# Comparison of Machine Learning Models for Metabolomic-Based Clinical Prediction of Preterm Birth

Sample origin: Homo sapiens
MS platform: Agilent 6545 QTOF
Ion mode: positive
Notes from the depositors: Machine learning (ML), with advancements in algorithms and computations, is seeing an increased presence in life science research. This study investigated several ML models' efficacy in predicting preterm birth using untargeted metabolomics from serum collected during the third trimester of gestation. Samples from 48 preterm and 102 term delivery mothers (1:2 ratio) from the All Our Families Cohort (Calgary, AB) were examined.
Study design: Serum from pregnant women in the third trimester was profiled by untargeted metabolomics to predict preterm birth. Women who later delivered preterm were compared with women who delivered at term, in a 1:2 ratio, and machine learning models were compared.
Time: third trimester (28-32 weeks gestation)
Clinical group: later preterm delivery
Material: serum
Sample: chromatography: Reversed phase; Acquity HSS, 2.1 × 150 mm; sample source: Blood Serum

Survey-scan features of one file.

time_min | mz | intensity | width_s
9.97 | 546.353 | 9.7e2 | 4
9.97 | 203.107 | 9.5e2 | 4
9.97 | 639.385 | 8.5e2 | 5
9.97 | 482.753 | 8.3e2 | 3
9.97 | 651.911 | 8.2e2 | 12
9.97 | 221.117 | 8.2e2 | 4
9.97 | 718.529 | 6.3e2 | 9
9.97 | 451.265 | 5.1e2 | 4
9.98 | 449.148 | 2.0e3 | 5
9.98 | 165.054 | 9.5e2 | 5
9.98 | 297.240 | 8.6e2 | 4
9.98 | 408.121 | 7.4e2 | 5
9.98 | 333.201 | 5.9e2 | 8
9.98 | 370.257 | 1.0e3 | 4
9.98 | 359.218 | 9.9e2 | 4
10.00 | 629.396 | 1.8e3 | 12
10.00 | 570.354 | 5.2e2 | 4
10.00 | 351.213 | 1.6e3 | 6
10.01 | 487.832 | 1.8e3 | 11
10.01 | 157.083 | 1.0e3 | 19
10.01 | 269.208 | 9.0e2 | 13
10.01 | 479.319 | 8.9e2 | 11
10.01 | 626.918 | 5.1e2 | 11
10.02 | 539.318 | 2.7e3 | 5
10.02 | 295.225 | 5.7e2 | 6
10.02 | 437.211 | 5.7e2 | 3
10.02 | 400.721 | 9.5e2 | 3
10.02 | 305.208 | 9.4e2 | 12
10.02 | 277.215 | 6.2e2 | 4
10.02 | 357.200 | 5.6e2 | 5
10.03 | 476.273 | 2.8e3 | 4
10.03 | 495.293 | 5.1e2 | 4
10.03 | 325.234 | 5.1e2 | 7
10.04 | 246.624 | 1.2e3 | 4
10.04 | 488.334 | 7.8e2 | 11
10.05 | 607.885 | 1.5e3 | 11
10.05 | 255.193 | 7.3e2 | 4
10.06 | 327.192 | 2.3e3 | 5
10.06 | 491.312 | 1.0e3 | 12
10.06 | 469.300 | 8.8e2 | 13
10.06 | 674.503 | 6.4e2 | 11
10.06 | 261.182 | 8.5e2 | 9
10.06 | 504.308 | 5.4e2 | 3
10.07 | 607.383 | 2.4e3 | 13
10.07 | 329.207 | 7.3e2 | 10
10.07 | 429.142 | 6.9e2 | 4
10.07 | 339.192 | 6.1e2 | 5
10.07 | 505.310 | 6.0e2 | 8
10.07 | 279.194 | 5.9e2 | 4
10.07 | 466.321 | 7.5e2 | 11
10.08 | 604.905 | 6.5e2 | 10
10.08 | 457.306 | 1.0e3 | 11
10.09 | 202.591 | 6.3e2 | 3
10.10 | 465.819 | 1.6e3 | 12
10.11 | 467.260 | 3.1e3 | 6
10.11 | 313.669 | 6.8e2 | 6
10.12 | 603.297 | 2.6e3 | 4
10.12 | 140.068 | 2.3e3 | 7
10.12 | 991.669 | 8.4e2 | 4
10.12 | 913.604 | 8.0e2 | 11
10.12 | 297.647 | 7.6e2 | 6
10.12 | 296.145 | 7.1e2 | 6
10.12 | 534.291 | 5.6e2 | 3
10.12 | 515.312 | 3.4e3 | 4
10.12 | 586.307 | 2.2e3 | 4
10.12 | 580.290 | 1.1e3 | 7
10.12 | 445.312 | 7.9e2 | 8
10.12 | 524.298 | 7.5e2 | 4
10.12 | 295.643 | 7.4e2 | 6
10.13 | 765.986 | 9.5e2 | 3
10.13 | 595.255 | 5.7e2 | 6
10.13 | 526.302 | 5.2e2 | 6
10.13 | 297.146 | 1.9e3 | 7
10.13 | 597.280 | 1.1e3 | 6
10.13 | 574.379 | 5.4e2 | 13
10.14 | 459.238 | 1.5e3 | 3
10.14 | 298.144 | 8.3e2 | 7
10.14 | 276.633 | 8.1e2 | 6
10.14 | 292.654 | 1.4e3 | 6
10.14 | 98.984 | 1.0e3 | 4
10.15 | 267.172 | 2.8e3 | 4
10.15 | 312.229 | 7.3e2 | 4
10.16 | 582.892 | 8.1e2 | 14
10.17 | 585.370 | 2.8e3 | 15
10.19 | 443.806 | 1.4e3 | 12
10.19 | 663.427 | 6.6e2 | 8
10.19 | 630.476 | 5.2e2 | 11
10.20 | 869.578 | 1.3e3 | 11
10.20 | 435.293 | 6.9e2 | 12
10.20 | 586.373 | 6.8e2 | 14
10.21 | 552.365 | 6.5e2 | 12
10.22 | 369.098 | 1.2e3 | 3
10.22 | 91.007 | 1.1e3 | 210
10.22 | 371.095 | 7.8e2 | 4
10.23 | 444.308 | 7.0e2 | 12
10.23 | 343.223 | 2.2e3 | 4
10.23 | 447.287 | 8.9e2 | 12
10.24 | 319.223 | 2.4e3 | 5
10.24 | 280.654 | 1.1e3 | 5
10.24 | 475.959 | 5.8e2 | 16
10.24 | 560.879 | 1.2e3 | 12
10.26 | 544.336 | 1.3e3 | 5
10.26 | 702.443 | 5.4e2 | 13
10.26 | 680.430 | 8.8e2 | 15
10.27 | 345.166 | 5.3e2 | 4
10.27 | 461.284 | 5.9e2 | 15
10.28 | 287.198 | 1.5e3 | 3
10.28 | 530.353 | 6.4e2 | 15
10.29 | 431.314 | 5.5e2 | 3
10.30 | 825.553 | 1.9e3 | 11
10.30 | 204.138 | 1.6e3 | 4
10.30 | 461.618 | 5.5e2 | 10
10.30 | 347.254 | 5.4e2 | 8
10.31 | 243.135 | 5.6e2 | 7
10.31 | 538.866 | 1.3e3 | 12
10.32 | 421.793 | 1.2e3 | 11
10.33 | 826.555 | 7.7e2 | 12
10.33 | 413.280 | 5.2e2 | 13
10.34 | 591.406 | 3.6e3 | 9
10.34 | 502.289 | 1.5e3 | 4
10.34 | 658.417 | 1.2e3 | 13
10.34 | 259.631 | 1.1e3 | 3
10.34 | 539.368 | 7.6e2 | 12
10.35 | 157.575 | 1.1e3 | 4
10.35 | 295.169 | 5.6e2 | 3
10.35 | 198.601 | 1.2e3 | 4
10.36 | 438.296 | 1.1e3 | 4
10.36 | 592.409 | 1.0e3 | 10
10.37 | 658.918 | 9.1e2 | 12
10.37 | 291.161 | 8.1e2 | 3
10.37 | 399.174 | 1.7e3 | 3
10.37 | 795.541 | 1.2e3 | 9
10.37 | 416.164 | 1.0e3 | 3
10.38 | 347.182 | 1.1e3 | 4
10.38 | 393.157 | 8.3e2 | 3
10.38 | 410.147 | 5.2e2 | 3
10.38 | 333.145 | 2.0e3 | 4
10.38 | 249.184 | 1.9e3 | 4
10.38 | 409.265 | 1.1e3 | 9
10.38 | 224.092 | 8.0e2 | 4
10.38 | 328.179 | 6.3e2 | 3
10.39 | 367.244 | 5.1e2 | 3
10.39 | 354.262 | 5.6e2 | 6
10.40 | 519.833 | 3.2e3 | 13
10.40 | 285.153 | 2.0e3 | 4
10.40 | 531.352 | 2.5e3 | 3
10.40 | 548.377 | 1.0e3 | 4
10.40 | 513.340 | 7.6e2 | 3
10.40 | 569.297 | 7.5e2 | 3
10.40 | 409.767 | 5.5e2 | 9
10.41 | 365.135 | 1.0e3 | 4
10.41 | 517.355 | 8.0e2 | 13
10.42 | 402.258 | 3.2e3 | 12
10.42 | 489.338 | 7.9e2 | 4
10.43 | 516.853 | 1.4e3 | 13
10.43 | 263.198 | 3.9e3 | 5
10.43 | 781.526 | 2.9e3 | 10
10.43 | 445.312 | 1.6e3 | 4
10.43 | 290.142 | 5.6e2 | 6
10.44 | 247.227 | 6.1e2 | 4
10.44 | 637.407 | 6.0e2 | 14
10.45 | 401.286 | 3.8e3 | 4
10.45 | 104.107 | 9.6e2 | 6
10.45 | 289.641 | 1.4e3 | 7
10.45 | 533.148 | 5.6e2 | 4
10.46 | 508.338 | 8.6e2 | 12
10.46 | 341.207 | 7.7e2 | 10
10.47 | 636.404 | 1.8e3 | 14
10.47 | 633.926 | 5.4e2 | 16
10.47 | 290.639 | 6.1e2 | 7
10.49 | 459.294 | 2.4e3 | 3
10.49 | 476.320 | 1.9e3 | 3
10.49 | 504.350 | 1.8e3 | 3
10.49 | 299.161 | 1.8e3 | 3
10.49 | 249.124 | 1.6e3 | 4
10.50 | 482.359 | 7.0e2 | 6
10.50 | 480.343 | 6.8e2 | 7
10.50 | 503.257 | 6.0e2 | 4
10.50 | 353.228 | 5.2e2 | 5
10.50 | 322.237 | 6.3e2 | 4
10.52 | 614.391 | 2.4e3 | 14
10.52 | 346.132 | 6.6e2 | 4
10.53 | 494.840 | 1.5e3 | 12
10.53 | 611.913 | 7.5e2 | 15
10.54 | 547.380 | 2.0e3 | 9
10.54 | 615.394 | 6.3e2 | 16
10.54 | 497.820 | 3.0e3 | 11
10.56 | 737.501 | 3.4e3 | 11
10.56 | 498.321 | 9.6e2 | 12
10.57 | 380.245 | 9.7e2 | 8
10.58 | 495.306 | 5.1e2 | 15
10.58 | 69.994 | 2.7e3 | 135
10.58 | 140.951 | 7.0e2 | 72
10.59 | 537.338 | 5.3e2 | 3
10.60 | 486.327 | 7.3e2 | 12
10.60 | 289.213 | 5.5e2 | 15
10.61 | 592.880 | 1.9e3 | 13
10.61 | 331.187 | 5.6e2 | 5
10.62 | 317.208 | 9.5e2 | 5
10.62 | 473.328 | 7.2e2 | 13
